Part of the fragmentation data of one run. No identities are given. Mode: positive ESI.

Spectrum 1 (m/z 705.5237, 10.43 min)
{184.0737, 999}
{185.0779, 53}
{702.4944, 55}
{703.4892, 75}
{703.5302, 76}
{703.5746, 217}

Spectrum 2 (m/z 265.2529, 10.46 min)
{83.0873, 181}
{84.0869, 118}
{95.0867, 80}
{105.0694, 56}
{109.1034, 90}
{113.0948, 101}
{123.1154, 97}
{125.0943, 90}
{135.1172, 104}
{149.1352, 111}
{151.1524, 87}
{152.9985, 59}
{176.1158, 90}
{177.1563, 122}
{181.1539, 94}
{189.1644, 77}
{243.0731, 59}
{247.2397, 167}
{248.2479, 181}
{249.1858, 52}
{259.0945, 52}
{265.2538, 999}

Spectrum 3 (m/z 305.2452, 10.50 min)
{83.0826, 53}
{91.0531, 173}
{92.9140, 74}
{118.0609, 59}
{123.1158, 118}
{129.0791, 59}
{135.1158, 80}
{145.1007, 68}
{151.0388, 68}
{153.0365, 71}
{170.0992, 56}
{175.1116, 65}
{179.1619, 74}
{195.1191, 84}
{212.2341, 68}
{303.2304, 53}
{305.2469, 999}

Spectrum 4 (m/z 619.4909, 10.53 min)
{95.0845, 84}
{125.0913, 115}
{139.1119, 107}
{147.1192, 84}
{149.0982, 131}
{153.0883, 78}
{195.1396, 86}
{264.2508, 91}
{264.2698, 105}
{275.2027, 100}
{277.2150, 330}
{278.2198, 170}
{307.2582, 126}
{321.2614, 81}
{323.2636, 197}
{349.3116, 94}
{366.2895, 79}
{387.3264, 100}
{501.4004, 102}
{583.4678, 95}
{599.4598, 82}
{601.4888, 205}
{602.4828, 160}
{616.4660, 597}
{617.3355, 81}
{617.4744, 999}
{617.5374, 323}
{619.4869, 689}

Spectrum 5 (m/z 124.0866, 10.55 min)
{78.0332, 72}
{124.0880, 999}

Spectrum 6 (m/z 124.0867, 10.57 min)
{80.0481, 46}
{124.0853, 999}

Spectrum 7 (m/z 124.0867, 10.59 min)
{83.0522, 59}
{124.0863, 999}

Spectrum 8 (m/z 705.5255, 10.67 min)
{86.0918, 45}
{184.0733, 999}
{185.0747, 77}
{223.1310, 35}
{277.1402, 42}
{345.2391, 35}
{357.2302, 41}
{431.2805, 39}
{607.4518, 35}
{702.4929, 65}
{702.5340, 66}
{703.4341, 58}
{703.5089, 331}
{703.5728, 122}
{705.5250, 508}

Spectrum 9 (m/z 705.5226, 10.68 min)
{86.0979, 31}
{123.1189, 43}
{125.0019, 68}
{184.0736, 999}
{185.0753, 38}
{207.1336, 34}
{223.1339, 103}
{249.1123, 40}
{263.1646, 35}
{275.1572, 35}
{275.2427, 30}
{277.1441, 58}
{340.2982, 37}
{343.1798, 30}
{347.2535, 44}
{364.2579, 48}
{431.2670, 62}
{565.5757, 31}
{625.4794, 33}
{685.4931, 44}
{701.4910, 45}
{702.4958, 130}
{703.4283, 46}
{703.5101, 519}
{703.5741, 219}
{705.5257, 857}

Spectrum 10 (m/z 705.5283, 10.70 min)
{86.0981, 36}
{184.0736, 999}
{185.0779, 37}
{223.1271, 35}
{263.1621, 31}
{277.1489, 37}
{313.2711, 62}
{347.2595, 37}
{605.4714, 32}
{701.4938, 59}
{702.5075, 103}
{703.4489, 47}
{703.5125, 446}
{703.5703, 132}
{705.5279, 715}

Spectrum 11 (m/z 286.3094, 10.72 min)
{85.1010, 46}
{123.1141, 30}
{195.1584, 76}
{239.1107, 42}
{269.1554, 76}
{278.0492, 28}
{284.2967, 107}
{286.3122, 999}

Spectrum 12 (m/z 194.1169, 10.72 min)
{117.0378, 80}
{135.0436, 293}
{167.1321, 83}
{177.1591, 63}
{192.1259, 108}
{194.1152, 999}

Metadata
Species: Mus musculus
Instrument: maXis
Preparation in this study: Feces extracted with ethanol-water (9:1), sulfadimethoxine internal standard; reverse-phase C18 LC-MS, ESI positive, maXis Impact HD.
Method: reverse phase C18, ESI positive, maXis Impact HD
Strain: C57Bl/6
Material: feces
Antibiotics: none
Health: HCC
Time: 11 months
Extract: ethanol-water (9:1)
Treatment: high-fat diet
Dataset: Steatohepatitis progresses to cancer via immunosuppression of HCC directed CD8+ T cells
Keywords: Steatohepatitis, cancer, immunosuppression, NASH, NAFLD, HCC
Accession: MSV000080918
